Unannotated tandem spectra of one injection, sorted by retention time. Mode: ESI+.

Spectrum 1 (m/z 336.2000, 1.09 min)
(97.072 14),(115.101 9),(123.084 13),(222.177 11),
(276.224 12),(290.231 9),(300.188 9),(301.156 9),
(318.213 100),(319.145 46)

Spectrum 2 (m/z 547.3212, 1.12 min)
(417.239 53),(427.276 19),(449.186 24),(459.269 22),
(487.321 25),(503.348 19),(512.402 39),(528.679 24),
(529.415 100),(530.307 90)

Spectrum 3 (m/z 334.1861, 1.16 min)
(97.092 22),(101.122 22),(113.115 18),(115.038 23),
(149.151 15),(169.078 17),(171.121 17),(316.052 28),
(317.202 73),(334.185 100)

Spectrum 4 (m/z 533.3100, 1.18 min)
(123.042 9),(133.085 9),(288.909 23),(300.911 16),
(317.913 10),(322.917 11),(347.922 26),(415.857 15),
(474.872 100),(492.879 17)

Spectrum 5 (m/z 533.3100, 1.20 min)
(403.252 51),(435.098 25),(445.214 22),(473.207 45),
(475.171 42),(497.652 24),(498.359 35),(515.246 100),
(516.237 78),(524.724 78)

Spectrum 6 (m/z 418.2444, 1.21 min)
(123.092 10),(157.068 10),(275.162 17),(342.313 11),
(357.312 13),(359.284 27),(361.365 10),(384.170 13),
(401.281 100),(402.230 70)

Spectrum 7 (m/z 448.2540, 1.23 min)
(99.054 18),(115.039 19),(123.074 18),(156.987 18),
(169.121 21),(318.233 41),(371.178 17),(413.213 42),
(430.257 25),(431.182 100)

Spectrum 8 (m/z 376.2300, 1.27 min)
(99.113 30),(109.126 6),(111.061 7),(113.120 12),
(139.176 6),(157.119 51),(299.189 9),(316.321 8),
(341.204 41),(359.207 100)

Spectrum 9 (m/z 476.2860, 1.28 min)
(255.162 9),(347.291 12),(377.283 11),(379.024 9),
(389.344 11),(417.245 23),(433.213 9),(442.333 17),
(459.216 100),(460.329 70)

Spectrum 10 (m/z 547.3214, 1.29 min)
(417.201 54),(449.225 22),(470.283 14),(471.269 15),
(487.198 27),(489.168 17),(512.325 33),(528.548 24),
(529.436 100),(530.298 68)

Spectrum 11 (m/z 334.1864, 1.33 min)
(99.104 19),(101.022 56),(113.088 28),(115.103 23),
(149.111 30),(169.153 32),(171.172 31),(299.129 20),
(316.188 76),(317.193 100)

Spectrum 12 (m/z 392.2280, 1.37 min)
(97.064 17),(99.128 23),(113.109 16),(149.024 10),
(157.032 18),(332.279 10),(356.237 10),(357.187 36),
(374.207 53),(375.180 100)

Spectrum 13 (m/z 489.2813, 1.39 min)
(359.229 26),(401.319 15),(429.171 19),(431.204 13),
(445.287 12),(454.304 25),(470.686 11),(471.458 100),
(472.272 85),(480.812 54)

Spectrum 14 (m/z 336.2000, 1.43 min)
(97.127 9),(101.102 11),(111.091 13),(115.036 27),
(276.210 13),(278.228 9),(300.213 25),(301.166 12),
(318.234 100),(319.143 66)

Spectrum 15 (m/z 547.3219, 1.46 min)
(417.195 48),(427.090 24),(449.095 18),(459.288 25),
(485.419 17),(487.333 30),(512.275 35),(528.480 20),
(529.310 100),(530.240 83)

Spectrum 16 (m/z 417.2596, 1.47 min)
(99.072 9),(157.152 10),(171.159 5),(341.249 16),
(355.279 6),(358.276 8),(373.274 7),(383.260 24),
(400.462 25),(401.214 100)

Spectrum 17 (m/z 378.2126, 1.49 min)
(97.112 40),(99.093 68),(111.102 34),(113.129 37),
(115.124 44),(157.087 40),(248.205 25),(343.245 32),
(360.190 82),(361.250 100)

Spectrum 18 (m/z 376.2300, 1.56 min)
(97.055 10),(99.043 38),(113.109 7),(141.081 7),
(157.024 47),(169.172 8),(313.212 7),(341.132 44),
(358.410 20),(359.147 100)

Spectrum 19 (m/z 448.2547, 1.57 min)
(99.042 14),(115.036 15),(123.120 12),(157.082 13),
(169.103 21),(318.140 32),(371.142 14),(413.238 32),
(430.256 21),(431.186 100)

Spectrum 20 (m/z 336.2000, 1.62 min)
(97.065 74),(137.097 31),(138.156 29),(164.106 39),
(189.129 29),(193.805 31),(222.148 45),(273.997 36),
(318.208 100)

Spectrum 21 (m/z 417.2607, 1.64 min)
(99.062 9),(123.085 8),(157.163 10),(341.289 13),
(355.292 7),(358.275 8),(373.194 9),(383.242 27),
(400.470 16),(401.262 100)

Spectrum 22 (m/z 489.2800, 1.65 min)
(359.180 13),(391.163 12),(401.362 16),(412.319 9),
(429.169 20),(453.423 8),(454.257 12),(471.177 100),
(472.287 83),(480.865 60)

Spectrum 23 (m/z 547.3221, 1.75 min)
(417.301 35),(427.277 12),(459.328 15),(470.271 14),
(473.374 11),(487.188 23),(489.217 14),(512.386 26),
(529.181 100),(530.268 58)

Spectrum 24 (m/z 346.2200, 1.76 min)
(111.055 3),(113.108 6),(271.131 3),(282.993 5),
(288.136 3),(295.274 5),(301.224 6),(311.139 11),
(328.235 12),(329.131 100)

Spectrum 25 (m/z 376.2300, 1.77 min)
(97.094 10),(99.023 34),(113.003 7),(123.120 8),
(156.976 46),(169.090 8),(299.078 7),(341.161 37),
(358.204 21),(359.149 100)

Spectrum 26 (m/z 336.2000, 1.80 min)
(101.118 14),(112.979 9),(115.066 12),(123.119 14),
(222.107 9),(285.113 11),(300.355 13),(301.195 11),
(318.212 100),(319.175 42)

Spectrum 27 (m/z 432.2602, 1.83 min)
(123.089 7),(319.226 8),(323.031 8),(345.327 9),
(373.083 13),(375.296 7),(397.331 10),(398.340 11),
(415.249 66),(416.224 100)

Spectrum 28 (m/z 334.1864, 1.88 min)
(97.096 35),(115.060 21),(149.047 23),(157.138 15),
(169.055 26),(171.144 13),(204.111 14),(257.157 17),
(316.205 40),(317.139 100)

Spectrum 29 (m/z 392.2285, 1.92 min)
(97.105 13),(99.099 21),(113.015 19),(115.064 14),
(157.151 15),(169.174 10),(329.281 12),(357.218 19),
(374.250 52),(375.130 100)

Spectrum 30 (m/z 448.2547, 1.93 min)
(99.050 16),(113.037 15),(115.073 13),(123.023 18),
(141.035 14),(169.094 29),(318.374 36),(413.392 24),
(430.349 26),(431.230 100)

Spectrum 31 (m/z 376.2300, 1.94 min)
(99.028 26),(113.112 10),(115.078 7),(123.074 5),
(157.015 40),(169.125 6),(299.000 9),(316.150 6),
(341.138 30),(359.016 100)

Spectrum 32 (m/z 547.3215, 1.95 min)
(417.220 38),(449.058 13),(459.262 16),(487.195 19),
(489.260 15),(501.358 9),(511.316 14),(512.317 32),
(529.219 100),(530.210 67)

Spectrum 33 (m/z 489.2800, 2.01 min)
(359.156 11),(401.329 12),(429.213 7),(431.351 7),
(443.310 6),(454.252 10),(471.243 58),(472.222 40),
(480.738 37),(489.284 100)

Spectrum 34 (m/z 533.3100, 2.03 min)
(403.201 36),(435.060 20),(473.191 36),(475.265 40),
(489.394 18),(498.323 25),(515.289 100),(516.332 87),
(524.894 68),(527.584 15)

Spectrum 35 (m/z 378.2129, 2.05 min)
(97.075 49),(99.026 100),(101.041 42),(113.057 34),
(115.043 66),(142.143 37),(157.105 75),(248.213 48),
(360.251 79),(361.258 95)

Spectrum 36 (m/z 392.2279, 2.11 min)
(97.054 20),(99.056 21),(113.015 19),(127.054 12),
(157.151 24),(329.120 14),(356.336 13),(357.189 44),
(374.273 66),(375.161 100)

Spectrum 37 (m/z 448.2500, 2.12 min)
(99.022 17),(113.077 14),(115.094 13),(157.174 13),
(169.164 25),(318.217 35),(371.233 13),(413.199 38),
(430.241 26),(431.235 100)

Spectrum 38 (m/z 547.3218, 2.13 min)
(417.325 54),(449.159 24),(459.340 20),(487.351 23),
(489.218 32),(503.364 18),(512.323 28),(528.640 26),
(529.453 100),(530.323 85)

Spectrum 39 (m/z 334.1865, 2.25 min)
(97.054 21),(101.103 19),(113.036 15),(115.088 15),
(169.110 14),(171.115 17),(299.244 13),(316.186 51),
(317.230 65),(334.183 100)

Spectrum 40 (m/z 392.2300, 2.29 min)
(97.125 11),(99.057 19),(113.028 19),(157.182 19),
(262.283 14),(329.248 13),(357.208 34),(374.264 47),
(375.193 79),(392.231 100)

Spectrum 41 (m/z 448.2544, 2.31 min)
(97.120 14),(99.063 14),(115.107 13),(123.048 15),
(157.114 13),(169.027 25),(318.143 35),(413.282 33),
(430.372 34),(431.257 100)

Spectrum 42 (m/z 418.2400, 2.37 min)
(99.033 12),(113.018 8),(123.108 7),(157.067 11),
(341.206 12),(355.153 6),(358.290 9),(383.191 29),
(400.214 26),(401.176 100)

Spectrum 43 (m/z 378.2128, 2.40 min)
(97.129 51),(99.039 44),(101.117 36),(113.046 33),
(115.119 54),(123.088 26),(157.030 51),(248.198 36),
(360.216 100),(361.114 82)

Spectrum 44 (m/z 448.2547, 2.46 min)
(99.047 15),(109.146 14),(115.067 17),(123.033 17),
(157.038 14),(169.065 28),(318.237 34),(413.352 23),
(430.390 52),(431.298 100)

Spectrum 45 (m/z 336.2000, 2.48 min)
(101.101 4),(123.104 7),(222.153 4),(276.157 4),
(278.189 6),(294.257 3),(300.285 3),(318.207 40),
(319.204 11),(336.204 100)

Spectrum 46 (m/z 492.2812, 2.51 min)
(113.068 9),(123.128 7),(157.068 8),(362.297 24),
(432.181 11),(457.233 14),(473.414 6),(474.386 36),
(475.246 30),(492.276 100)

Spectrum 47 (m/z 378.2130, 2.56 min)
(97.105 10),(99.033 17),(111.137 9),(113.093 12),
(141.127 11),(157.078 17),(248.090 11),(360.341 23),
(361.207 35),(378.218 100)

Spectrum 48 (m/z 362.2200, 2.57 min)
(97.136 14),(101.088 15),(113.096 16),(115.073 8),
(123.070 9),(157.184 14),(303.249 7),(327.043 11),
(344.205 17),(345.153 100)

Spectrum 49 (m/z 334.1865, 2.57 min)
(101.077 37),(113.002 29),(115.105 19),(149.152 20),
(167.152 19),(169.118 17),(171.085 28),(215.127 16),
(316.178 57),(317.153 100)

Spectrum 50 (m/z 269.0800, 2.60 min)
(123.131 11),(137.119 5),(181.088 16),(186.991 100),
(195.133 6),(209.080 21),(210.039 16),(223.206 6),
(233.291 10),(251.125 40)

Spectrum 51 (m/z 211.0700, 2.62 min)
(127.036 37),(142.047 4),(148.056 3),(151.112 2),
(166.047 9),(167.054 9),(168.062 11),(193.099 2),
(194.042 2),(211.068 100)

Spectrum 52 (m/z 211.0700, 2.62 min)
(127.030 9),(147.165 14),(151.091 9),(165.170 8),
(166.063 26),(168.051 49),(191.054 6),(192.162 28),
(193.126 100),(194.145 22)

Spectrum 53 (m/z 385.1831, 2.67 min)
(123.014 5),(181.153 4),(197.088 4),(215.067 100),
(253.153 5),(255.114 21),(303.021 12),(311.145 6),
(325.238 5),(367.075 7)

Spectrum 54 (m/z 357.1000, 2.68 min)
(123.042 10),(128.953 7),(164.921 17),(186.912 100),
(193.095 34),(197.079 6),(209.079 12),(215.077 38),
(274.911 6),(275.086 20)

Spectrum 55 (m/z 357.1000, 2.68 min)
(186.895 100),(193.158 87),(197.086 38),(209.185 47),
(215.055 29),(225.069 49),(269.070 47),(275.099 77),
(297.133 50),(339.128 91)

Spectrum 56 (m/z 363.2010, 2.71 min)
(104.992 80),(123.042 41),(128.954 50),(132.989 40),
(209.080 50),(215.077 84),(275.160 41),(275.197 72),
(303.158 100),(345.202 51)

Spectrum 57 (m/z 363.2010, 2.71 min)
(193.032 5),(249.204 4),(263.105 4),(275.241 9),
(281.040 4),(303.167 10),(305.194 5),(331.201 4),
(345.332 12),(363.196 100)

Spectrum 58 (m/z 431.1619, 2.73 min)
(193.083 57),(261.040 100),(271.083 15),(320.924 11),
(343.240 16),(349.060 30),(357.194 11),(371.140 22),
(373.224 12),(413.252 25)

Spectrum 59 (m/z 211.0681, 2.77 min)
(127.018 18),(147.188 6),(151.167 6),(166.043 55),
(167.101 7),(168.043 100),(191.082 11),(192.188 15),
(193.124 50),(194.102 12)

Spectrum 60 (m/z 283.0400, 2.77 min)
(177.141 20),(209.090 25),(215.094 19),(223.184 18),
(225.111 17),(237.252 18),(240.067 75),(241.062 81),
(255.224 16),(265.182 100)

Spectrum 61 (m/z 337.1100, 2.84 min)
(123.067 12),(193.189 17),(223.160 42),(237.132 25),
(249.097 60),(255.175 14),(275.262 15),(277.146 65),
(279.289 25),(319.182 100)

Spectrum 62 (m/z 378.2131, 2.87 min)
(99.001 64),(111.078 43),(113.120 47),(115.147 48),
(122.965 46),(141.035 39),(157.135 64),(248.177 43),
(360.157 97),(361.168 100)

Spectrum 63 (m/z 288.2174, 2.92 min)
(85.039 21),(106.090 6),(123.164 1),(127.086 6),
(144.063 1),(211.181 1),(227.197 1),(229.113 100),
(253.188 2),(271.221 15)

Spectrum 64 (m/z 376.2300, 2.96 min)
(97.129 13),(99.031 36),(113.099 9),(157.081 44),
(169.010 7),(299.138 7),(316.283 6),(341.135 42),
(358.367 22),(359.158 100)

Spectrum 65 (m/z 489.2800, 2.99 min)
(359.323 21),(391.247 17),(429.251 37),(431.358 24),
(443.295 16),(453.287 20),(454.350 15),(471.210 100),
(472.296 87),(480.858 80)

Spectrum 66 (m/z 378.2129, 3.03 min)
(99.079 39),(111.099 27),(113.149 39),(115.131 41),
(123.098 37),(141.153 25),(157.091 48),(248.218 23),
(360.198 70),(361.222 100)

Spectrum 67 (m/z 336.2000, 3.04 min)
(97.065 49),(99.044 38),(115.076 45),(123.080 57),
(137.097 36),(138.092 45),(164.106 42),(204.139 46),
(222.148 51),(318.206 100)

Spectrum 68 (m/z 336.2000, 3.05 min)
(97.092 7),(222.209 9),(248.179 8),(276.272 9),
(277.211 18),(278.235 11),(290.265 9),(300.309 8),
(318.215 100),(319.194 41)

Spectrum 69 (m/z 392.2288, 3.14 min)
(97.121 15),(99.130 25),(113.038 26),(115.155 13),
(157.042 25),(332.105 17),(337.044 25),(357.165 38),
(374.273 79),(375.171 100)

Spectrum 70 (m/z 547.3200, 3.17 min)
(359.218 9),(417.368 30),(427.186 8),(449.111 13),
(459.165 12),(487.311 19),(489.197 18),(512.287 20),
(529.157 100),(530.247 61)

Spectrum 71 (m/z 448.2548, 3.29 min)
(99.071 15),(113.119 14),(115.077 15),(141.048 16),
(157.061 14),(169.147 26),(318.186 31),(413.273 30),
(430.462 38),(431.211 100)

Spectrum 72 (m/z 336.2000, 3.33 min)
(111.139 7),(248.215 7),(276.026 15),(277.211 17),
(278.241 13),(290.338 8),(301.236 7),(308.288 6),
(318.289 100),(319.248 52)

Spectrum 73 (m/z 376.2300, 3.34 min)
(97.004 10),(99.072 34),(109.126 8),(113.096 9),
(157.122 40),(169.126 8),(299.160 9),(341.155 41),
(358.250 19),(359.167 100)

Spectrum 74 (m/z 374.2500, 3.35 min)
(99.111 5),(146.145 13),(169.144 8),(297.060 11),
(311.174 5),(329.221 9),(338.350 5),(339.164 17),
(356.259 18),(357.170 100)

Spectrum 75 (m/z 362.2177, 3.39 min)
(97.111 14),(99.081 19),(112.998 18),(157.131 15),
(215.114 8),(231.910 10),(326.254 7),(327.182 10),
(344.198 28),(345.167 100)

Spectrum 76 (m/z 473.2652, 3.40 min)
(343.094 17),(385.245 18),(409.391 12),(413.358 20),
(415.254 15),(427.371 19),(437.362 16),(438.313 14),
(455.206 100),(456.314 66)

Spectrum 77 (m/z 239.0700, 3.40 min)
(127.036 100),(144.062 3),(148.056 1),(166.046 3),
(167.054 4),(168.062 5),(183.073 2),(211.068 3),
(221.117 1),(222.048 13)

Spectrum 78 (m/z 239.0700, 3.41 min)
(127.016 100),(144.007 38),(166.044 21),(167.031 13),
(168.060 56),(179.128 13),(181.156 13),(193.131 19),
(211.048 64),(221.126 70)

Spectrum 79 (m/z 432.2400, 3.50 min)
(99.005 5),(112.997 6),(123.139 4),(302.149 4),
(355.185 5),(369.206 5),(381.230 4),(387.195 8),
(397.117 14),(415.202 100)

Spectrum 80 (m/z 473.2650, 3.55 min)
(123.047 18),(267.171 32),(329.767 16),(343.238 23),
(375.196 24),(415.292 44),(427.373 23),(438.342 23),
(455.162 100),(456.199 86)

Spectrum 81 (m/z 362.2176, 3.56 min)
(97.082 15),(99.063 27),(101.076 14),(111.114 9),
(115.093 10),(157.094 12),(327.329 13),(344.309 34),
(345.175 100),(362.222 69)

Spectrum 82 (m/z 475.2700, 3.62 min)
(289.214 17),(345.151 16),(377.022 14),(415.199 63),
(416.276 52),(417.146 17),(439.135 16),(440.191 15),
(457.272 100),(458.208 52)

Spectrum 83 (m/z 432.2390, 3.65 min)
(97.027 4),(99.041 4),(113.108 3),(355.350 3),
(369.312 2),(381.360 2),(387.207 9),(397.325 5),
(414.330 9),(415.256 100)

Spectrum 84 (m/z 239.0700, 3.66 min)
(127.036 100),(144.062 3),(166.047 3),(167.054 5),
(168.062 5),(181.086 2),(183.073 2),(193.123 2),
(211.068 3),(222.048 12)

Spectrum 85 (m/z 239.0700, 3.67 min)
(127.024 97),(133.067 12),(144.093 37),(166.034 25),
(168.063 52),(179.137 12),(181.116 15),(193.121 23),
(211.043 71),(221.095 100)

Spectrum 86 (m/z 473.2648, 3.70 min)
(283.172 32),(341.670 24),(397.316 29),(409.350 21),
(413.093 27),(417.321 22),(425.688 37),(438.176 30),
(455.243 100),(456.265 56)

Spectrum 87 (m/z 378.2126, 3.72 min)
(97.111 25),(99.054 39),(101.132 16),(111.080 18),
(115.088 33),(122.991 18),(248.104 22),(360.190 48),
(361.146 42),(378.214 100)

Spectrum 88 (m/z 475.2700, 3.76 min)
(377.157 17),(387.224 20),(415.143 100),(416.197 99),
(417.214 16),(429.374 15),(439.296 17),(440.272 14),
(457.303 95),(458.223 71)

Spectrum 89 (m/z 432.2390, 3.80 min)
(99.076 4),(113.081 5),(123.146 3),(157.074 3),
(302.223 3),(355.201 3),(373.298 2),(397.262 7),
(414.351 13),(415.261 100)

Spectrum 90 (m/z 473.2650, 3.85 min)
(127.164 21),(255.040 18),(277.319 30),(283.189 47),
(343.276 28),(415.208 45),(422.423 26),(455.373 63),
(456.398 23),(467.833 100)

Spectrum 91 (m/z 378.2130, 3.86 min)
(97.121 42),(99.055 64),(111.151 27),(113.070 30),
(115.145 61),(123.069 30),(157.028 50),(248.219 25),
(360.357 100),(361.256 88)

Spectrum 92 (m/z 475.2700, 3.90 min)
(387.084 8),(415.209 89),(416.220 100),(417.202 17),
(419.310 16),(429.368 8),(431.268 11),(457.254 58),
(458.259 38),(466.228 8)

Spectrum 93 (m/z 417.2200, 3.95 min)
(119.072 100),(120.069 68),(121.050 16),(127.045 8),
(133.044 5),(134.079 4),(279.069 5),(296.135 17),
(297.124 20),(399.360 9)

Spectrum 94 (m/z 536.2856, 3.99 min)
(122.005 100),(123.054 3),(281.222 2),(406.367 3),
(415.164 13),(476.250 3),(501.347 4),(503.067 4),
(518.452 14),(519.176 15)

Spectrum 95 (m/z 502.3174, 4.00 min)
(119.133 2),(281.113 2),(295.108 3),(397.220 2),
(415.206 100),(425.302 2),(467.175 8),(484.519 7),
(485.269 29),(493.855 3)

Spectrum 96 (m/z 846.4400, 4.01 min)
(311.184 36),(673.385 35),(711.809 32),(716.598 85),
(718.501 32),(786.514 35),(788.644 54),(811.541 100),
(828.363 83),(829.566 88)

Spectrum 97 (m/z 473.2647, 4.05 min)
(197.102 59),(282.270 49),(283.201 43),(348.193 78),
(357.434 51),(398.188 61),(413.173 46),(438.418 67),
(455.280 100),(456.289 88)

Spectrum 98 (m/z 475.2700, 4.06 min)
(119.145 8),(295.148 8),(377.106 10),(387.302 12),
(415.249 85),(416.212 100),(419.204 7),(440.234 10),
(457.311 40),(458.371 17)

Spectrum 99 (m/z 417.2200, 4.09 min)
(119.092 100),(120.100 67),(121.092 21),(127.033 6),
(133.149 6),(134.058 4),(279.109 6),(295.150 4),
(296.166 14),(297.086 19)

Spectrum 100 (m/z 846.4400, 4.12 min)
(398.279 36),(496.001 45),(576.881 37),(597.917 42),
(661.779 36),(665.605 35),(715.782 100),(797.535 54),
(828.622 39),(829.566 37)

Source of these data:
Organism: Homo sapiens
Instrument: LTQ Velos ETD
Clinical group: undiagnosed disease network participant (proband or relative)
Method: LC-MS/MS lipidomics, positive mode
Material: blood plasma
Title: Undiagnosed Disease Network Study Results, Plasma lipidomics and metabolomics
